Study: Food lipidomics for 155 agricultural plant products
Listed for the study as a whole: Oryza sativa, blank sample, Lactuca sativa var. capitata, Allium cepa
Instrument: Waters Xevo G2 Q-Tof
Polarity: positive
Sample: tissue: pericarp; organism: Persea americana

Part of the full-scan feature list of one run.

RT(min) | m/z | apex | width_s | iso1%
0.39 | 352.2214 | 4.4e2 | 2 | -
0.40 | 329.2325 | 2.5e3 | 6 | 26
0.40 | 525.3039 | 1.8e3 | 4 | -
0.40 | 344.2412 | 1.4e3 | 5 | -
0.40 | 520.3473 | 1.4e3 | 6 | -
0.40 | 355.1070 | 1.1e3 | 2 | -
0.40 | 239.1662 | 1.0e3 | 8 | -
0.40 | 317.2037 | 8.8e2 | 2 | -
0.40 | 183.1027 | 7.3e2 | 2 | -
0.40 | 195.1059 | 6.9e2 | 1 | -
0.40 | 270.2129 | 5.8e2 | 2 | -
0.40 | 151.1140 | 5.2e2 | 1 | -
0.40 | 295.1902 | 4.8e2 | 3 | -
0.40 | 448.3249 | 2.4e3 | 5 | -
0.40 | 302.0841 | 9.1e2 | 8 | -
0.40 | 318.2223 | 7.1e2 | 5 | -
0.40 | 202.0474 | 7.0e2 | 2 | -
0.40 | 171.1064 | 5.7e2 | 3 | -
0.40 | 290.0764 | 5.4e2 | 2 | -
0.40 | 266.1808 | 4.8e2 | 3 | -
0.40 | 346.2569 | 2.2e3 | 5 | -
0.40 | 223.1693 | 1.2e3 | 4 | -
0.40 | 311.2098 | 1.1e3 | 2 | -
0.40 | 180.1732 | 6.4e2 | 2 | -
0.41 | 337.2353 | 2.1e3 | 2 | -
0.41 | 225.1498 | 2.0e3 | 4 | -
0.41 | 453.2802 | 1.7e3 | 2 | 39
0.41 | 221.1530 | 9.6e2 | 4 | -
0.41 | 297.1686 | 9.0e2 | 2 | -
0.41 | 355.2493 | 7.4e2 | 6 | -
0.41 | 255.1925 | 6.5e2 | 4 | -
0.41 | 395.2803 | 5.4e2 | 3 | -
0.41 | 465.3310 | 5.3e2 | 2 | -
0.41 | 181.1241 | 8.0e2 | 4 | -
0.41 | 295.2180 | 7.4e2 | 3 | -
0.41 | 339.2540 | 6.9e2 | 2 | -
0.41 | 1155.2688 | 5.9e2 | 3 | -
0.41 | 227.1830 | 5.4e2 | 3 | -
0.41 | 526.3100 | 4.3e2 | 3 | -
0.42 | 375.2127 | 1.4e3 | 8 | -
0.42 | 247.1706 | 8.7e2 | 4 | -
0.42 | 449.3374 | 7.1e2 | 1 | -
0.42 | 372.2663 | 6.4e2 | 3 | -
0.42 | 231.1391 | 4.3e2 | 2 | -
0.42 | 225.1465 | 2.2e3 | 2 | -
0.42 | 577.1359 | 1.3e3 | 3 | -
0.42 | 307.1930 | 6.8e2 | 2 | -
0.42 | 865.1989 | 6.6e2 | 2 | -
0.42 | 487.3335 | 4.3e2 | 2 | -
0.43 | 353.2352 | 1.6e3 | 3 | -
0.43 | 379.2434 | 1.5e3 | 6 | -
0.43 | 236.1709 | 6.7e2 | 4 | -
0.43 | 333.2092 | 6.4e2 | 2 | -
0.43 | 372.2766 | 6.3e2 | 4 | -
0.43 | 413.2896 | 5.7e2 | 2 | -
0.43 | 231.1614 | 5.1e2 | 3 | -
0.43 | 365.2382 | 4.6e2 | 2 | -
0.43 | 334.2522 | 4.5e2 | 3 | -
0.43 | 226.1808 | 2.3e3 | 6 | -
0.43 | 205.1437 | 1.8e3 | 4 | -
0.43 | 213.1500 | 1.4e3 | 9 | -
0.43 | 331.2478 | 1.2e3 | 4 | -
0.43 | 451.2665 | 1.2e3 | 4 | -
0.43 | 268.1975 | 9.1e2 | 5 | -
0.43 | 197.1562 | 7.8e2 | 2 | -
0.43 | 312.2213 | 6.0e2 | 2 | -
0.43 | 279.1621 | 4.8e2 | 4 | -
0.43 | 378.2331 | 4.6e2 | 6 | -
0.43 | 233.1539 | 1.8e3 | 9 | -
0.43 | 265.1823 | 9.7e2 | 4 | -
0.43 | 299.1908 | 6.1e2 | 2 | -
0.44 | 453.2774 | 1.8e3 | 4 | -
0.44 | 251.1661 | 1.3e3 | 2 | -
0.44 | 163.0758 | 1.1e3 | 3 | -
0.44 | 269.1720 | 9.9e2 | 4 | -
0.44 | 333.2430 | 7.9e2 | 3 | -
0.44 | 577.1254 | 7.5e2 | 4 | -
0.44 | 199.1679 | 4.9e2 | 3 | -
0.44 | 311.2211 | 2.5e3 | 7 | -
0.44 | 295.2250 | 1.9e3 | 2 | -
0.44 | 377.2282 | 1.5e3 | 7 | -
0.44 | 313.2320 | 1.2e3 | 3 | -
0.44 | 865.1912 | 9.5e2 | 1 | -
0.44 | 233.1915 | 8.9e2 | 4 | -
0.44 | 273.1823 | 8.6e2 | 4 | -
0.44 | 335.2587 | 8.0e2 | 4 | -
0.44 | 231.1747 | 5.3e2 | 3 | -
0.44 | 211.1737 | 5.0e2 | 2 | -
0.44 | 156.1129 | 4.4e2 | 3 | -
0.45 | 507.2882 | 7.8e2 | 3 | -
0.45 | 363.2447 | 7.1e2 | 2 | -
0.45 | 331.1824 | 6.1e2 | 2 | -
0.45 | 203.1770 | 5.7e2 | 2 | -
0.45 | 354.2324 | 4.4e2 | 3 | -
0.45 | 305.2463 | 2.7e3 | 8 | -
0.45 | 267.1992 | 2.3e3 | 2 | -
0.45 | 359.2181 | 1.4e3 | 5 | -
0.45 | 244.1941 | 1.4e3 | 4 | -
0.45 | 525.2952 | 1.3e3 | 3 | -
0.45 | 411.2785 | 9.3e2 | 2 | -
0.45 | 239.1613 | 7.8e2 | 2 | -
0.46 | 323.2573 | 1.5e3 | 2 | -
0.46 | 181.1215 | 1.4e3 | 6 | -
0.46 | 251.1954 | 1.3e3 | 3 | -
0.46 | 446.3102 | 8.8e2 | 3 | -
0.46 | 294.2202 | 7.5e2 | 3 | -
0.46 | 149.0238 | 6.7e2 | 4 | -
0.46 | 333.2006 | 6.7e2 | 2 | -
0.46 | 355.2524 | 5.9e2 | 6 | -
0.46 | 270.2086 | 5.3e2 | 5 | -
0.46 | 271.2270 | 4.8e2 | 3 | -
0.46 | 449.3276 | 4.8e2 | 2 | -
0.46 | 523.2860 | 9.0e2 | 5 | -
0.46 | 217.1618 | 7.7e2 | 3 | -
0.46 | 423.1060 | 7.2e2 | 7 | -
0.46 | 454.2881 | 6.4e2 | 3 | -
0.46 | 223.0997 | 5.7e2 | 4 | -
0.46 | 322.2387 | 4.4e2 | 2 | -
0.47 | 361.2354 | 1.1e3 | 7 | -
0.47 | 355.1075 | 1.1e3 | 2 | -
0.47 | 354.2652 | 1.0e3 | 4 | -
0.47 | 363.2511 | 9.0e2 | 6 | -
0.47 | 462.3037 | 7.9e2 | 6 | -
0.47 | 171.1515 | 7.9e2 | 5 | -
0.47 | 289.0660 | 6.7e2 | 3 | -
0.47 | 338.2340 | 6.4e2 | 2 | -
0.47 | 362.2435 | 5.3e2 | 2 | -
0.47 | 189.1659 | 5.0e2 | 3 | -
0.47 | 867.2361 | 4.7e2 | 3 | -
0.47 | 518.3319 | 1.1e3 | 5 | -
0.47 | 577.1385 | 8.1e2 | 3 | -
0.47 | 312.2300 | 7.6e2 | 3 | -
0.47 | 306.2476 | 5.3e2 | 1 | -
0.47 | 255.1994 | 5.0e2 | 2 | -
0.47 | 339.2530 | 1.1e3 | 2 | -
0.47 | 237.1838 | 1.1e3 | 5 | -
0.47 | 283.1869 | 1.1e3 | 2 | -
0.47 | 250.1879 | 1.1e3 | 2 | -
0.47 | 199.1309 | 5.5e2 | 4 | -
0.47 | 257.1910 | 4.5e2 | 3 | -
0.47 | 391.2793 | 4.4e2 | 2 | -
0.48 | 275.2001 | 2.4e3 | 9 | 21
0.48 | 177.0548 | 1.9e3 | 4 | -
0.48 | 149.9281 | 1.1e3 | 3 | -
0.48 | 193.1201 | 1.0e3 | 2 | -
0.48 | 199.1354 | 8.3e2 | 4 | -
0.48 | 395.2748 | 5.3e2 | 2 | -
0.48 | 377.2629 | 5.2e2 | 2 | -
0.48 | 193.1230 | 1.1e3 | 6 | -
0.48 | 352.2188 | 7.4e2 | 5 | -
0.48 | 448.3194 | 4.9e2 | 2 | -
0.49 | 301.2152 | 2.0e3 | 7 | -
0.49 | 307.1905 | 1.5e3 | 5 | -
0.49 | 233.1534 | 9.3e2 | 1 | -
0.49 | 211.1685 | 7.5e2 | 3 | -
0.49 | 144.9836 | 6.5e2 | 4 | -
0.49 | 221.1475 | 5.9e2 | 2 | -
0.49 | 322.2464 | 5.9e2 | 2 | -
0.49 | 302.2226 | 5.8e2 | 3 | -
0.49 | 235.2075 | 4.8e2 | 4 | -
0.49 | 199.1792 | 1.2e3 | 4 | -
0.49 | 265.1786 | 8.5e2 | 4 | -
0.49 | 868.2080 | 6.0e2 | 2 | -
0.49 | 139.1131 | 5.2e2 | 4 | -
0.49 | 217.1560 | 4.7e2 | 2 | -
0.50 | 579.1420 | 1.8e3 | 3 | -
0.50 | 251.1846 | 1.2e3 | 2 | -
0.50 | 318.2147 | 5.6e2 | 4 | -
0.50 | 245.0428 | 5.4e2 | 3 | -
0.50 | 255.1542 | 4.3e2 | 3 | -
0.50 | 227.1661 | 1.1e3 | 3 | -
0.50 | 233.1918 | 7.4e2 | 3 | -
0.50 | 312.2254 | 7.0e2 | 2 | -
0.50 | 467.3029 | 5.4e2 | 3 | -
0.50 | 109.1002 | 5.0e2 | 3 | -
0.50 | 310.2043 | 4.6e2 | 4 | -
0.50 | 191.1401 | 4.4e2 | 3 | -
0.51 | 579.1511 | 1.4e3 | 3 | -
0.51 | 409.0976 | 1.1e3 | 3 | -
0.51 | 203.1791 | 1.0e3 | 3 | -
0.51 | 351.2520 | 5.4e2 | 3 | -
0.51 | 289.1748 | 5.2e2 | 2 | -
0.51 | 197.1549 | 5.0e2 | 3 | -
0.51 | 384.2763 | 5.0e2 | 3 | -
0.51 | 255.1696 | 4.9e2 | 3 | -
0.51 | 448.3337 | 4.4e2 | 2 | -
0.51 | 267.1923 | 2.4e3 | 2 | -
0.51 | 331.1893 | 7.4e2 | 4 | -
0.51 | 370.2615 | 7.3e2 | 4 | -
0.51 | 253.2190 | 5.4e2 | 3 | -
0.51 | 444.2935 | 4.5e2 | 4 | -
0.52 | 361.2308 | 1.4e3 | 7 | -
0.52 | 339.2530 | 9.9e2 | 2 | -
0.52 | 451.2661 | 7.2e2 | 5 | -
0.53 | 335.2181 | 2.3e3 | 4 | -
0.53 | 577.1246 | 9.3e2 | 4 | -
0.53 | 199.1660 | 5.3e2 | 2 | -
0.53 | 287.2233 | 2.2e3 | 9 | -
0.53 | 446.2946 | 6.3e2 | 2 | -
0.53 | 273.1825 | 6.1e2 | 3 | -
0.53 | 375.2183 | 5.6e2 | 2 | -
0.53 | 307.1980 | 5.6e2 | 2 | -
0.53 | 317.2416 | 5.1e2 | 2 | -
0.53 | 327.2154 | 4.6e2 | 3 | -
0.53 | 304.2349 | 9.3e2 | 3 | -
0.53 | 171.1481 | 8.5e2 | 4 | -
0.53 | 276.2031 | 5.2e2 | 3 | -
0.54 | 268.1917 | 1.1e3 | 4 | -
0.54 | 359.2116 | 6.6e2 | 2 | -
0.54 | 322.2429 | 6.4e2 | 3 | -
0.54 | 377.2317 | 6.3e2 | 2 | -
0.54 | 247.1722 | 5.7e2 | 2 | -
0.54 | 296.2312 | 5.3e2 | 4 | -
0.54 | 311.2225 | 1.8e3 | 4 | -
0.54 | 283.1907 | 1.4e3 | 2 | -
0.54 | 337.2306 | 8.6e2 | 2 | -
0.54 | 221.1534 | 7.8e2 | 2 | -
0.54 | 453.2797 | 7.7e2 | 4 | -
0.54 | 867.2133 | 5.9e2 | 1 | -
0.54 | 288.2241 | 4.4e2 | 2 | -
0.55 | 313.2360 | 2.6e3 | 5 | 20
0.55 | 287.2167 | 1.7e3 | 3 | -
0.55 | 341.2652 | 7.0e2 | 1 | -
0.55 | 144.9810 | 5.9e2 | 6 | -
0.55 | 333.2061 | 5.6e2 | 4 | -
0.55 | 295.2280 | 2.3e3 | 5 | -
0.55 | 470.1502 | 5.3e2 | 4 | -
0.55 | 219.1728 | 5.2e2 | 2 | -
0.55 | 328.2594 | 4.4e2 | 2 | -
0.56 | 295.2252 | 2.4e3 | 10 | -
0.56 | 354.2393 | 8.3e2 | 1 | -
0.56 | 462.3026 | 7.1e2 | 4 | -
0.56 | 472.2721 | 6.2e2 | 1 | -
0.56 | 207.1752 | 4.7e2 | 4 | -
0.56 | 321.2418 | 2.5e3 | 3 | 33
0.56 | 170.1298 | 1.2e3 | 4 | -
0.56 | 203.1801 | 4.5e2 | 4 | -
0.56 | 285.2226 | 4.3e2 | 1 | -
0.56 | 171.1327 | 6.8e2 | 3 | -
0.56 | 221.1879 | 5.7e2 | 6 | -
0.56 | 509.3046 | 5.5e2 | 3 | -
0.57 | 270.2084 | 1.2e3 | 3 | -
0.57 | 204.1393 | 1.1e3 | 4 | -
0.57 | 253.1791 | 9.6e2 | 7 | -
0.57 | 161.1329 | 6.9e2 | 2 | -
0.57 | 233.1923 | 6.1e2 | 2 | -
0.57 | 449.2670 | 9.1e2 | 3 | -
0.57 | 577.1362 | 7.2e2 | 5 | -
0.57 | 315.2238 | 5.5e2 | 3 | -
0.57 | 470.1469 | 5.1e2 | 3 | -
0.57 | 245.0434 | 4.7e2 | 2 | -
0.58 | 289.0708 | 6.9e2 | 3 | -
0.58 | 146.9821 | 5.9e2 | 4 | -
0.58 | 253.2152 | 4.9e2 | 5 | -
0.58 | 288.2375 | 4.8e2 | 2 | -
0.58 | 446.3100 | 7.7e2 | 4 | -
0.58 | 273.1867 | 7.4e2 | 2 | -
0.58 | 356.2736 | 6.3e2 | 1 | -
0.58 | 318.2091 | 5.7e2 | 5 | -
0.58 | 109.1012 | 5.6e2 | 2 | -
0.58 | 169.1195 | 5.2e2 | 3 | -
0.59 | 155.1072 | 2.6e3 | 6 | -
0.59 | 287.2218 | 2.1e3 | 2 | -
0.59 | 319.2202 | 1.2e3 | 2 | -
0.59 | 301.2235 | 7.9e2 | 2 | -
0.59 | 207.1433 | 6.7e2 | 1 | -
0.59 | 156.1116 | 5.7e2 | 2 | -
0.59 | 318.2498 | 4.5e2 | 2 | -
0.59 | 433.2518 | 4.4e2 | 4 | -
0.59 | 144.9834 | 1.3e3 | 3 | -
0.59 | 471.2554 | 8.1e2 | 4 | -
0.59 | 304.2385 | 7.3e2 | 2 | -
0.59 | 288.2181 | 4.8e2 | 2 | -
0.60 | 249.1493 | 1.6e3 | 7 | -
0.60 | 430.3169 | 1.1e3 | 2 | -
0.60 | 271.2267 | 5.6e2 | 2 | -
0.60 | 251.2004 | 2.5e3 | 6 | -
0.60 | 579.1474 | 1.2e3 | 9 | -
0.60 | 239.1655 | 5.4e2 | 2 | -
0.60 | 269.2045 | 2.2e3 | 2 | -
0.60 | 179.1446 | 6.7e2 | 4 | -
0.60 | 472.2890 | 6.4e2 | 4 | -
0.60 | 277.2147 | 6.1e2 | 5 | -
0.60 | 372.2763 | 4.3e2 | 4 | -
0.61 | 170.1257 | 1.1e3 | 3 | -
0.61 | 317.2458 | 9.0e2 | 3 | -
0.61 | 431.3223 | 6.4e2 | 2 | -
0.61 | 314.2345 | 4.9e2 | 2 | -
0.61 | 363.2500 | 2.0e3 | 4 | 23
0.61 | 171.1393 | 1.0e3 | 3 | -
0.61 | 333.2106 | 7.7e2 | 4 | -
0.61 | 449.2559 | 5.6e2 | 1 | 30
0.61 | 451.2748 | 5.4e2 | 2 | -
0.61 | 302.2160 | 4.4e2 | 2 | -
0.62 | 237.1850 | 1.0e3 | 6 | 28
0.62 | 395.2723 | 8.2e2 | 3 | -
0.62 | 356.2857 | 7.5e2 | 4 | -
0.62 | 377.2230 | 4.7e2 | 2 | -
0.62 | 217.1578 | 4.5e2 | 7 | -
0.63 | 317.2079 | 2.5e3 | 3 | -
0.63 | 255.1954 | 8.9e2 | 4 | -
0.63 | 193.1213 | 6.2e2 | 11 | -
0.63 | 252.2054 | 5.6e2 | 4 | -
0.63 | 109.1031 | 5.5e2 | 4 | -
0.63 | 367.2515 | 5.2e2 | 2 | -
0.63 | 290.2362 | 5.2e2 | 5 | -
0.63 | 171.1504 | 8.0e2 | 13 | -
0.63 | 253.2198 | 4.3e2 | 4 | -
0.64 | 228.1967 | 1.4e3 | 7 | -
0.65 | 225.1964 | 2.4e3 | 5 | -
0.65 | 268.1941 | 1.4e3 | 12 | -
0.65 | 430.3126 | 1.3e3 | 4 | -
0.65 | 382.2962 | 1.2e3 | 6 | -
0.65 | 301.2142 | 1.2e3 | 7 | -
0.65 | 307.2603 | 8.4e2 | 4 | -
0.65 | 291.1912 | 7.9e2 | 4 | -
0.65 | 285.2020 | 7.8e2 | 5 | -
0.65 | 411.2736 | 7.6e2 | 5 | -
0.65 | 333.2410 | 5.3e2 | 6 | -
0.67 | 355.2629 | 1.1e3 | 3 | -
0.67 | 114.0922 | 1.0e3 | 7 | -
0.68 | 223.1695 | 2.6e3 | 7 | -
0.68 | 269.1745 | 2.3e3 | 7 | 21
0.68 | 302.2294 | 1.0e3 | 6 | -
0.68 | 294.2142 | 7.7e2 | 5 | -
0.68 | 470.3454 | 5.3e2 | 6 | -
0.68 | 276.2058 | 4.4e2 | 7 | -
0.68 | 690.5050 | 4.4e2 | 5 | -
0.68 | 330.2659 | 4.4e2 | 4 | -
0.70 | 163.1506 | 6.8e2 | 4 | -
0.70 | 375.1849 | 6.4e2 | 5 | -
0.70 | 393.2614 | 4.9e2 | 8 | -
0.70 | 396.3091 | 1.7e3 | 4 | -
0.70 | 322.2434 | 5.6e2 | 5 | -
0.70 | 424.3062 | 5.5e2 | 5 | -
0.70 | 362.2479 | 5.0e2 | 4 | -
0.72 | 361.2251 | 1.9e3 | 4 | -
0.72 | 219.1754 | 1.7e3 | 4 | -
0.72 | 213.1500 | 5.4e2 | 15 | -
0.73 | 141.0925 | 8.4e2 | 4 | -
0.73 | 233.1895 | 5.3e2 | 5 | -
0.74 | 288.2898 | 7.3e2 | 7 | -
0.74 | 444.3012 | 6.4e2 | 7 | -
0.75 | 188.9585 | 1.6e3 | 23 | -
0.75 | 449.2506 | 5.8e2 | 3 | -
0.76 | 114.0882 | 8.8e2 | 3 | -
0.76 | 428.2954 | 7.6e2 | 7 | 36
0.76 | 107.0841 | 5.1e2 | 6 | -
0.76 | 135.1179 | 4.7e2 | 6 | -
0.77 | 219.1795 | 9.4e2 | 8 | -
0.77 | 121.1005 | 7.6e2 | 6 | -
0.78 | 149.1328 | 6.4e2 | 7 | -
0.78 | 189.1657 | 6.4e2 | 5 | -
0.78 | 107.0889 | 6.0e2 | 4 | -
0.78 | 199.1702 | 5.8e2 | 2 | -
0.78 | 343.2257 | 1.8e3 | 5 | 28
0.78 | 287.2351 | 7.1e2 | 2 | -
0.78 | 121.1035 | 7.1e2 | 8 | -
0.78 | 161.1322 | 6.9e2 | 3 | -
0.78 | 133.1013 | 4.3e2 | 4 | -
0.79 | 295.2282 | 2.5e3 | 7 | -
0.79 | 235.2061 | 1.8e3 | 5 | -
0.79 | 335.2172 | 8.0e2 | 11 | -
0.79 | 141.0942 | 7.5e2 | 2 | -
0.79 | 277.2149 | 6.2e2 | 9 | -
0.79 | 125.0963 | 5.7e2 | 8 | -
0.79 | 288.2966 | 5.2e2 | 6 | -
0.79 | 343.2208 | 2.4e3 | 2 | -
0.79 | 268.1893 | 1.6e3 | 7 | -
0.79 | 201.1640 | 5.3e2 | 8 | -
0.79 | 171.1398 | 1.2e3 | 5 | -
0.79 | 153.1297 | 9.5e2 | 5 | -
0.79 | 217.1912 | 7.3e2 | 7 | -
0.79 | 129.1285 | 4.5e2 | 5 | -
0.80 | 314.2380 | 1.1e3 | 7 | -
0.80 | 199.1657 | 8.6e2 | 6 | -
0.80 | 265.1779 | 6.2e2 | 5 | -
0.80 | 444.3319 | 5.1e2 | 8 | -
0.82 | 249.1842 | 1.2e3 | 8 | -
0.82 | 161.1343 | 8.4e2 | 6 | -
0.82 | 109.1018 | 6.4e2 | 10 | -
0.82 | 302.2254 | 6.3e2 | 9 | -
0.82 | 333.2012 | 6.2e2 | 4 | -
0.82 | 257.1766 | 5.1e2 | 7 | -
0.84 | 317.2464 | 1.8e3 | 13 | -
0.84 | 195.1372 | 1.5e3 | 9 | -
0.84 | 397.2993 | 1.4e3 | 9 | -
0.84 | 234.1966 | 9.9e2 | 8 | -
0.84 | 332.2853 | 9.8e2 | 7 | -
0.84 | 294.2190 | 7.8e2 | 8 | -
0.84 | 151.1145 | 7.0e2 | 7 | -
0.86 | 169.1591 | 1.6e3 | 7 | -
0.86 | 191.1806 | 1.4e3 | 7 | -
0.86 | 370.2925 | 1.3e3 | 5 | -
0.86 | 151.1500 | 8.9e2 | 7 | -
0.86 | 452.2693 | 8.2e2 | 6 | -
0.86 | 177.0916 | 4.8e2 | 5 | -
0.88 | 219.1768 | 2.6e3 | 8 | -
0.88 | 203.1811 | 2.3e3 | 9 | -
0.88 | 330.2629 | 1.8e3 | 6 | -
